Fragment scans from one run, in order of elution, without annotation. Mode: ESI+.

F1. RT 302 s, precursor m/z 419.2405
{"x": [419.242, 417.274, 227.127, 399.238, 229.144, 417.222, 228.133, 400.248, 109.063, 381.259, 166.136, 171.103, 322.175, 209.154],
 "intensity": [100, 38, 31, 24, 23, 15, 14, 11, 11, 11, 11, 11, 10, 10]}

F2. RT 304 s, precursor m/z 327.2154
{"x": [327.212, 309.204, 291.194, 263.200, 99.080, 289.175, 125.098, 293.207, 273.184, 292.201, 275.198, 285.272, 189.111, 261.186],
 "intensity": [100, 66, 56, 51, 44, 41, 41, 35, 30, 30, 30, 29, 29, 29]}

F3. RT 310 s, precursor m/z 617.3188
{"x": [272.258, 294.238, 227.130, 273.258, 581.300, 599.334, 597.347, 159.114, 415.230, 121.103, 157.088, 213.112, 125.095, 555.319],
 "intensity": [100, 42, 21, 19, 16, 16, 14, 14, 14, 13, 13, 12, 12, 12]}

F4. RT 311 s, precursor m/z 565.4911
{"x": [294.241, 565.492, 295.244, 272.261, 563.377, 296.245, 167.109, 547.314, 125.094],
 "intensity": [100, 58, 23, 11, 3, 3, 3, 2, 2]}

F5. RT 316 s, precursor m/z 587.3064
{"x": [272.258, 569.300, 273.261, 227.129, 294.239, 399.199, 153.091, 295.242, 570.295, 245.137, 253.193, 125.098, 123.081, 163.110],
 "intensity": [100, 48, 24, 22, 14, 14, 13, 13, 12, 11, 10, 10, 10, 10]}

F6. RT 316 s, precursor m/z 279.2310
{"x": [279.228, 121.098, 261.157, 119.085, 207.119, 159.114, 135.120, 179.065, 95.083, 123.077, 83.084, 93.067, 245.188, 121.065],
 "intensity": [100, 53, 52, 45, 42, 41, 41, 41, 40, 40, 39, 39, 39, 39]}

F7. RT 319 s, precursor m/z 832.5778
{"x": [272.260, 273.263, 294.240, 565.492, 274.264],
 "intensity": [100, 22, 10, 3, 3]}

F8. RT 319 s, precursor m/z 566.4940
{"x": [294.241, 295.246, 566.494, 272.259, 563.343, 228.265, 296.251, 564.350],
 "intensity": [100, 18, 14, 8, 4, 3, 3, 2]}

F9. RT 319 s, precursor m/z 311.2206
{"x": [251.203, 293.213, 311.219, 293.250, 133.098, 277.219, 95.085, 159.077, 99.086, 119.086, 159.126, 151.039, 203.141, 295.195],
 "intensity": [100, 87, 72, 70, 64, 62, 55, 52, 49, 48, 41, 40, 39, 39]}

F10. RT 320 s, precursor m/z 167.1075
{"x": [167.105, 131.084, 109.099, 123.075, 157.122, 125.092, 149.093, 140.085, 109.030, 93.069, 123.060],
 "intensity": [100, 22, 17, 17, 17, 16, 16, 15, 12, 12, 11]}

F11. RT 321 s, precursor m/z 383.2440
{"x": [383.245, 365.239, 367.243, 175.111, 381.227, 121.065, 109.067, 215.076, 193.123, 95.088, 114.065, 115.037, 109.104, 163.114],
 "intensity": [100, 45, 33, 30, 29, 27, 26, 26, 24, 24, 24, 24, 23, 23]}

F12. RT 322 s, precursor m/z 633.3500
{"x": [272.258, 227.129, 273.261, 445.243, 415.233, 189.113, 294.239, 171.103, 615.334, 228.132, 416.240, 429.245, 569.325, 397.227],
 "intensity": [100, 37, 34, 29, 27, 19, 18, 17, 16, 16, 16, 12, 12, 12]}

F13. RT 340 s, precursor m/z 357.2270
{"x": [357.227, 314.187, 337.237, 332.198, 320.230, 315.184, 333.191, 295.229, 319.223, 123.118, 301.213, 111.079, 291.234, 321.240],
 "intensity": [100, 51, 45, 44, 42, 38, 33, 33, 32, 30, 29, 28, 26, 25]}

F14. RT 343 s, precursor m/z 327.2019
{"x": [327.197, 311.217, 95.088, 185.027, 311.258, 309.205, 291.192, 91.053, 147.117, 153.082, 272.257, 127.075, 159.009, 237.218],
 "intensity": [100, 74, 58, 57, 52, 52, 48, 43, 38, 37, 37, 36, 36, 35]}

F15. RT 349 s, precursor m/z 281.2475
{"x": [281.250, 263.236, 105.071, 97.101, 111.116, 135.117, 123.117, 219.174, 85.064, 95.086, 245.226, 151.111, 113.099, 83.087],
 "intensity": [100, 81, 74, 57, 43, 43, 39, 39, 38, 37, 36, 35, 33, 32]}

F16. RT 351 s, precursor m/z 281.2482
{"x": [263.238, 245.223, 95.086, 281.250, 151.114, 113.094, 155.105, 111.117, 135.118, 195.099, 109.099, 207.173, 246.233, 203.187],
 "intensity": [100, 93, 78, 77, 72, 55, 55, 55, 54, 52, 50, 48, 47, 46]}

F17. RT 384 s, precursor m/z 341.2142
{"x": [341.216, 163.074, 186.227, 104.036, 185.026, 321.241, 339.290, 323.257, 324.259, 171.012, 325.272, 135.081, 89.063, 109.103],
 "intensity": [100, 39, 30, 26, 25, 25, 24, 22, 21, 20, 20, 19, 18, 18]}

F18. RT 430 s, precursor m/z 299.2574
{"x": [95.084, 299.254, 137.133, 281.247, 265.253, 151.147, 279.231, 183.139, 104.069, 109.100, 81.069, 247.241, 180.157, 125.094],
 "intensity": [100, 98, 79, 77, 75, 72, 71, 67, 66, 63, 59, 56, 55, 54]}

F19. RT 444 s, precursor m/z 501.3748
{"x": [501.376, 133.087, 181.087, 395.231, 499.365, 493.840, 89.059, 411.330, 427.275, 137.061, 473.364, 481.351, 295.241, 241.152],
 "intensity": [100, 10, 8, 7, 7, 6, 5, 5, 4, 4, 4, 4, 4, 4]}

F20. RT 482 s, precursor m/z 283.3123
{"x": [265.299, 247.284, 283.312, 139.136, 153.153, 121.122, 135.141, 85.116, 95.102, 93.085, 97.117, 171.167, 266.303, 149.158],
 "intensity": [100, 71, 58, 41, 33, 32, 31, 29, 29, 28, 28, 27, 26, 24]}

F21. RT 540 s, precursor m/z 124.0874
{"x": [124.087, 97.074],
 "intensity": [100, 1]}

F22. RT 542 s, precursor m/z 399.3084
{"x": [399.308, 135.115, 300.170, 397.295, 145.055, 191.003, 98.985, 109.101, 397.169, 384.358, 254.105, 93.069, 111.043, 161.129],
 "intensity": [100, 5, 3, 3, 3, 2, 2, 2, 2, 2, 2, 2, 2, 2]}

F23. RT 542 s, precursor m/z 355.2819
{"x": [355.283, 284.293, 209.195, 336.287, 118.089, 223.205, 270.128, 187.151, 337.194, 109.103, 226.151, 324.209, 212.234, 353.316],
 "intensity": [100, 9, 6, 6, 6, 5, 5, 5, 5, 4, 4, 4, 4, 4]}

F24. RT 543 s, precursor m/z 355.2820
{"x": [355.282, 284.293, 285.301, 353.263, 316.089, 295.313, 312.321, 189.161, 151.152, 161.132, 296.229, 254.102, 338.356, 353.153],
 "intensity": [100, 12, 7, 6, 5, 5, 4, 4, 4, 4, 4, 4, 3, 3]}

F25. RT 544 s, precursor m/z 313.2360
{"x": [313.235, 199.146, 198.112, 302.690, 129.070, 159.112, 195.127, 167.109, 267.212, 295.241, 311.142, 151.110, 193.154, 124.085],
 "intensity": [100, 8, 7, 7, 7, 6, 6, 6, 6, 5, 5, 5, 5, 5]}

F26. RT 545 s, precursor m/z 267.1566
{"x": [267.158, 186.113, 249.142, 172.097, 101.057, 208.096, 173.103, 230.160, 250.153, 100.048, 99.044, 140.090, 210.117, 126.104],
 "intensity": [100, 20, 19, 15, 11, 9, 6, 6, 6, 6, 6, 5, 5, 5]}

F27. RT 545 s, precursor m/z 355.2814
{"x": [355.282, 338.342, 284.294, 353.206, 285.297, 113.080, 109.067, 98.107, 114.065, 353.298, 143.110, 333.260, 336.288, 353.265],
 "intensity": [100, 8, 7, 6, 5, 5, 5, 5, 5, 4, 4, 4, 4, 4]}

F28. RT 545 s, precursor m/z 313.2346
{"x": [313.236, 137.131, 161.094, 136.053, 170.083, 239.152, 270.155, 200.149, 279.212, 268.263, 131.084, 164.113, 276.214, 297.246],
 "intensity": [100, 10, 7, 7, 6, 6, 6, 5, 5, 5, 5, 5, 5, 5]}

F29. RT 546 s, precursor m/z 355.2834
{"x": [355.283, 87.048, 176.122, 244.171, 173.103, 189.123, 163.109, 190.108, 210.137, 338.338, 185.120, 284.292, 337.282, 353.190],
 "intensity": [100, 5, 5, 4, 4, 4, 4, 4, 3, 3, 3, 3, 3, 3]}

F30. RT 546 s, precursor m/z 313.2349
{"x": [313.235, 96.091, 133.085, 209.118, 214.188, 195.107, 193.085, 98.981, 277.209, 212.092, 172.090, 281.866, 311.163, 311.300],
 "intensity": [100, 7, 6, 6, 5, 5, 5, 5, 5, 4, 4, 4, 4, 4]}

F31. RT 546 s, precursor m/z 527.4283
{"x": [527.429, 525.413, 525.286, 525.360, 275.165, 524.366, 281.135, 247.237, 267.160, 243.206, 524.599, 113.135, 519.399, 521.363],
 "intensity": [100, 15, 10, 7, 5, 5, 4, 4, 4, 4, 4, 4, 3, 3]}

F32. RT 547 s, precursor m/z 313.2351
{"x": [313.236, 95.090, 275.204, 311.186, 163.119, 311.289, 272.171, 173.093, 213.182, 301.681, 139.143, 139.111, 177.139, 137.106],
 "intensity": [100, 6, 5, 5, 5, 5, 5, 5, 5, 4, 4, 4, 4, 4]}

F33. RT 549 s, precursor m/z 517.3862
{"x": [517.388, 233.116, 515.410, 515.363, 514.410, 235.132, 263.146, 149.132, 125.110, 196.139, 131.106, 502.477, 514.538, 164.118],
 "intensity": [100, 39, 24, 18, 12, 10, 10, 10, 9, 9, 9, 8, 8, 8]}

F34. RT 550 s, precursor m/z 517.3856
{"x": [517.387, 235.130, 233.116, 515.396, 514.416, 515.538, 477.326, 234.118, 261.153, 85.098, 504.430, 267.202, 125.090, 259.184],
 "intensity": [100, 52, 51, 26, 17, 17, 15, 14, 14, 13, 11, 11, 11, 11]}

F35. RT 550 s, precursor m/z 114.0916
{"x": [114.092, 96.081],
 "intensity": [100, 17]}

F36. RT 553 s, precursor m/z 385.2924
{"x": [385.292, 175.147, 383.270, 383.388, 143.108, 167.145, 133.090, 217.081, 111.078, 297.270, 149.081, 369.335, 248.257, 222.015],
 "intensity": [100, 14, 12, 9, 8, 8, 8, 8, 7, 7, 7, 7, 7, 7]}

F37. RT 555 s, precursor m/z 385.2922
{"x": [385.294, 383.310, 95.088, 249.113, 259.211, 314.292, 301.294, 367.256, 209.092, 177.131, 165.126, 212.101, 371.221, 367.334],
 "intensity": [100, 10, 9, 8, 8, 8, 7, 7, 7, 7, 6, 6, 6, 6]}

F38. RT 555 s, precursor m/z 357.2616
{"x": [357.261, 355.282, 125.097, 177.102, 340.173, 255.136, 355.216, 279.195, 289.135, 183.097, 261.099, 301.142, 339.176, 272.083],
 "intensity": [100, 49, 4, 3, 3, 3, 3, 3, 3, 3, 3, 3, 3, 3]}

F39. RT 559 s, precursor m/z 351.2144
{"x": [351.213, 349.196, 335.279, 333.299, 334.310, 334.206, 349.267, 113.136, 117.089, 183.107, 180.099, 168.110, 307.109, 111.118],
 "intensity": [100, 36, 20, 15, 12, 9, 9, 8, 8, 6, 6, 6, 6, 6]}

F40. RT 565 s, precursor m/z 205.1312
{"x": [205.129, 178.115, 164.093, 165.111, 101.061, 187.086, 177.144, 117.962, 122.074, 144.103, 162.085, 188.121, 130.080, 161.054],
 "intensity": [100, 24, 21, 19, 18, 17, 15, 15, 15, 13, 12, 12, 10, 3]}

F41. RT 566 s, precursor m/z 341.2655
{"x": [341.266, 197.117, 163.076, 339.173, 308.689, 298.076, 161.111, 133.096, 121.100, 301.141, 247.137, 279.096, 226.118, 192.172],
 "intensity": [100, 16, 13, 11, 11, 10, 10, 9, 9, 9, 9, 9, 8, 8]}

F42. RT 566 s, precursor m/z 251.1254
{"x": [251.128, 193.076, 97.103, 125.099, 151.098, 235.142, 215.140, 164.085, 222.180, 172.096, 187.010, 195.138, 147.117, 160.036],
 "intensity": [100, 21, 17, 17, 17, 17, 16, 16, 16, 15, 14, 14, 13, 13]}

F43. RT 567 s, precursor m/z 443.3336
{"x": [443.334, 441.363, 441.214, 441.404, 427.373, 213.185, 219.174, 379.323, 221.005, 339.333, 307.000, 189.111, 275.200, 236.999],
 "intensity": [100, 8, 7, 7, 5, 5, 5, 5, 4, 4, 4, 4, 4, 4]}

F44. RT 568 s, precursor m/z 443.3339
{"x": [443.333, 177.189, 109.099, 141.164, 405.412, 386.344, 441.348, 95.082, 404.376, 212.167, 422.345, 441.264, 189.115, 113.103],
 "intensity": [100, 8, 8, 7, 7, 7, 7, 7, 7, 6, 6, 6, 6, 6]}

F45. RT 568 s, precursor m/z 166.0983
{"x": [166.099, 124.089, 125.082, 126.059, 148.090, 149.076, 119.961, 107.061, 87.042],
 "intensity": [100, 26, 19, 15, 14, 11, 11, 11, 8]}

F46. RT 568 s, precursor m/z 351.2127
{"x": [351.215, 349.198, 335.279, 333.297, 333.205, 111.118, 217.081, 249.145, 334.309, 336.282, 133.083, 107.087, 89.057, 177.113],
 "intensity": [100, 38, 23, 11, 9, 9, 9, 8, 7, 7, 7, 7, 7, 6]}

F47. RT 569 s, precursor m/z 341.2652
{"x": [341.267, 339.343, 156.982, 339.212, 322.218, 99.044, 339.177, 301.139, 322.322, 339.261, 259.130, 274.090, 158.080, 339.170],
 "intensity": [100, 17, 16, 15, 14, 14, 14, 12, 12, 12, 11, 11, 11, 11]}

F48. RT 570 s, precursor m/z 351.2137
{"x": [351.215, 333.297, 349.197, 335.282, 83.086, 349.044, 195.117, 155.105, 290.709, 151.094, 219.215, 332.665, 234.113, 336.275],
 "intensity": [100, 24, 23, 10, 6, 6, 5, 5, 5, 5, 5, 5, 5, 5]}

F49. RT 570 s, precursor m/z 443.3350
{"x": [443.334, 135.125, 252.131, 115.112, 206.947, 441.348, 297.106, 126.102, 203.201, 226.947, 425.387, 225.094, 267.183, 279.129],
 "intensity": [100, 8, 7, 7, 6, 6, 6, 6, 6, 6, 6, 6, 6, 5]}

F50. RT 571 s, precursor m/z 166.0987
{"x": [166.100, 124.086, 107.059, 125.086, 150.122, 139.981, 84.047, 87.043, 149.103, 125.068, 148.081],
 "intensity": [100, 78, 26, 21, 16, 15, 13, 13, 13, 12, 12]}

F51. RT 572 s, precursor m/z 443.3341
{"x": [443.336, 177.165, 441.362, 257.147, 355.732, 263.130, 202.108, 149.026, 410.271, 254.099, 441.185, 315.248, 424.345, 123.117],
 "intensity": [100, 7, 6, 6, 6, 6, 5, 5, 5, 5, 5, 5, 5, 5]}

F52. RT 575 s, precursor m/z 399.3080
{"x": [399.308, 199.078, 299.163, 97.103, 168.120, 296.291, 397.300, 177.123, 247.184, 227.148, 281.162, 397.237, 222.071, 152.116],
 "intensity": [100, 4, 2, 1, 1, 1, 1, 1, 1, 1, 1, 1, 1, 1]}

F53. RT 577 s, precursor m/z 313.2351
{"x": [313.236, 85.067, 257.255, 151.100, 164.164, 251.129, 295.207, 189.046, 126.064, 311.249, 311.191, 149.096, 279.159, 293.212],
 "intensity": [100, 5, 5, 4, 4, 4, 4, 4, 3, 3, 3, 3, 3, 3]}

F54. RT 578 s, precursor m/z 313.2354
{"x": [313.235, 107.093, 138.101, 255.125, 214.118, 211.126, 209.109, 133.106, 193.157, 167.104, 242.212, 149.096, 285.025, 311.258],
 "intensity": [100, 5, 5, 4, 4, 4, 4, 4, 4, 4, 4, 4, 4, 4]}

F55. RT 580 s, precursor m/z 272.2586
{"x": [272.261, 104.071, 125.101, 237.150, 127.079, 230.157, 214.136, 138.160, 212.130, 175.094, 198.112, 145.094, 228.198, 253.149],
 "intensity": [100, 33, 11, 11, 8, 8, 8, 8, 7, 7, 6, 5, 5, 5]}

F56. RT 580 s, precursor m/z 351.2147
{"x": [351.215, 349.194, 333.299, 151.097, 335.281, 133.088, 334.204, 309.192, 153.089, 195.135, 229.214, 283.059, 170.132, 266.105],
 "intensity": [100, 46, 13, 13, 11, 11, 10, 9, 9, 9, 8, 8, 7, 7]}

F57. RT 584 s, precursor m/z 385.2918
{"x": [385.292, 97.064, 383.292, 139.119, 120.083, 350.197, 241.142, 133.101, 383.325, 158.073, 383.198, 303.219, 215.126, 273.156],
 "intensity": [100, 11, 11, 9, 7, 7, 7, 6, 6, 6, 6, 6, 6, 5]}

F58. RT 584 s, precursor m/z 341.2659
{"x": [341.267, 284.127, 259.153, 231.171, 154.045, 157.022, 188.145, 339.253, 191.016, 175.086, 299.169, 183.137, 205.078, 187.086],
 "intensity": [100, 8, 8, 8, 7, 6, 6, 6, 6, 6, 6, 6, 6, 6]}

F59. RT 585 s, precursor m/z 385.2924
{"x": [385.292, 367.328, 338.354, 295.186, 383.280, 207.210, 340.033, 217.088, 383.194, 266.157, 323.319, 369.240, 249.110, 281.105],
 "intensity": [100, 7, 6, 6, 6, 6, 6, 6, 6, 5, 5, 5, 5, 5]}

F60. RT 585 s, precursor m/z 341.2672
{"x": [341.267, 301.146, 339.352, 279.159, 339.251, 203.102, 213.208, 148.090, 323.172, 190.130, 111.070, 307.196, 205.973, 339.185],
 "intensity": [100, 20, 11, 10, 10, 9, 9, 8, 8, 8, 8, 8, 7, 7]}

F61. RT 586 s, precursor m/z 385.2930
{"x": [385.294, 383.275, 109.105, 383.399, 316.152, 109.068, 343.230, 89.061, 181.095, 193.199, 383.309, 197.137, 217.160, 87.044],
 "intensity": [100, 11, 6, 6, 6, 5, 5, 5, 5, 5, 4, 4, 4, 4]}

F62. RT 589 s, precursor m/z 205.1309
{"x": [205.133, 144.101, 130.088, 107.061, 112.099, 101.063, 187.129, 163.092, 96.054, 148.088, 196.131, 164.095, 164.118, 102.062],
 "intensity": [100, 67, 54, 38, 32, 29, 28, 28, 26, 25, 24, 22, 21, 20]}

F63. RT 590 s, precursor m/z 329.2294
{"x": [329.229, 311.225, 327.218, 327.253, 267.159, 270.132, 169.135, 293.212, 209.127, 127.077, 181.085, 205.112, 295.105, 158.961],
 "intensity": [100, 21, 20, 17, 16, 14, 13, 13, 13, 13, 12, 12, 12, 11]}

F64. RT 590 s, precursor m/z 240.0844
{"x": [172.096, 240.085, 205.124, 160.086, 184.209, 238.142, 167.096, 181.154, 125.095, 195.127, 238.246, 158.083, 170.127, 186.221],
 "intensity": [100, 50, 23, 22, 20, 18, 17, 17, 15, 11, 8, 6, 4, 4]}

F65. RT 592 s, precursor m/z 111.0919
{"x": [111.093, 97.013],
 "intensity": [100, 13]}

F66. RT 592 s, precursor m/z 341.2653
{"x": [341.267, 228.204, 200.123, 326.206, 325.166, 202.094, 301.146, 339.264, 163.081, 163.116, 97.082, 311.174, 209.149, 125.092],
 "intensity": [100, 19, 19, 16, 16, 15, 14, 14, 13, 13, 12, 12, 11, 11]}

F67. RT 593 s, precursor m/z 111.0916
{"x": [111.092, 95.059],
 "intensity": [100, 3]}

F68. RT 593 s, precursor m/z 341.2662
{"x": [341.267, 296.061, 227.163, 187.067, 206.124, 117.063, 104.987, 203.069, 110.077, 129.989, 128.090, 265.133, 339.180, 141.131],
 "intensity": [100, 13, 12, 12, 12, 10, 10, 10, 9, 9, 9, 9, 9, 8]}

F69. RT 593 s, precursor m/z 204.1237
{"x": [204.121, 144.101, 133.073, 101.062, 162.064, 131.086, 136.072, 164.100, 143.044, 130.084, 87.047, 122.095, 162.100, 174.070],
 "intensity": [100, 39, 26, 25, 23, 23, 21, 19, 18, 16, 15, 15, 14, 14]}

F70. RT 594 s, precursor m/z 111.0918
{"x": [111.091, 94.065],
 "intensity": [100, 9]}

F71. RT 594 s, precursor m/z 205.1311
{"x": [205.130, 101.061, 178.124, 102.066, 190.100, 187.101, 108.044, 199.986, 186.162, 163.097, 123.088, 165.105, 162.120, 130.089],
 "intensity": [100, 86, 42, 25, 24, 24, 21, 19, 19, 18, 18, 17, 16, 14]}

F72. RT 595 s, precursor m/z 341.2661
{"x": [341.266, 133.092, 194.192, 219.863, 339.335, 302.161, 153.101, 151.147, 179.110, 221.106, 309.213, 155.112, 217.119, 308.193],
 "intensity": [100, 17, 13, 13, 12, 12, 11, 11, 11, 11, 11, 11, 11, 10]}

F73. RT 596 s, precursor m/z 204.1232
{"x": [204.125, 87.046, 178.122, 165.116, 173.083, 146.070, 123.095, 164.116, 176.077, 101.061, 122.069, 163.122, 131.097, 145.091],
 "intensity": [100, 59, 33, 30, 30, 29, 27, 25, 25, 23, 20, 20, 19, 18]}

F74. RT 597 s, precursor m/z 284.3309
{"x": [284.330, 253.909, 144.998, 173.127, 266.079, 135.114, 185.014, 124.085, 243.129, 215.056, 228.105, 263.111, 154.996, 233.071],
 "intensity": [100, 20, 18, 18, 17, 17, 16, 16, 16, 16, 16, 16, 15, 15]}

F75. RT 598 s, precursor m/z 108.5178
{"x": [98.013, 87.004, 97.027, 77.997, 86.007, 101.009, 95.014, 105.026, 81.935, 88.108, 98.036],
 "intensity": [100, 74, 27, 25, 21, 21, 19, 18, 18, 14, 5]}

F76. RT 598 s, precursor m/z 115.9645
{"x": [115.964, 74.938, 105.024, 92.946, 98.951, 113.963, 91.964],
 "intensity": [100, 19, 16, 13, 13, 9, 8]}

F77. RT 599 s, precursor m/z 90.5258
{"x": [88.023, 87.005, 79.018, 77.998, 88.006, 89.023, 89.003, 84.997, 86.955, 87.068],
 "intensity": [100, 45, 36, 16, 16, 11, 11, 9, 9, 3]}

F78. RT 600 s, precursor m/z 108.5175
{"x": [87.003, 98.014, 96.008, 95.014, 89.004, 105.012, 86.005, 97.894, 97.998, 77.996, 92.946, 99.946, 97.943, 99.992],
 "intensity": [100, 43, 40, 17, 14, 14, 13, 11, 10, 10, 9, 9, 5, 4]}

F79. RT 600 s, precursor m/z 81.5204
{"x": [79.018, 79.053, 80.014, 79.521],
 "intensity": [100, 23, 16, 14]}

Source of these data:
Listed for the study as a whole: Homo sapiens, environmental samples
Mass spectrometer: maXis
Preparation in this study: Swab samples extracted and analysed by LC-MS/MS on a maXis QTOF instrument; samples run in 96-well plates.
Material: house floor surface
Title: Amazon skin and environmental samples
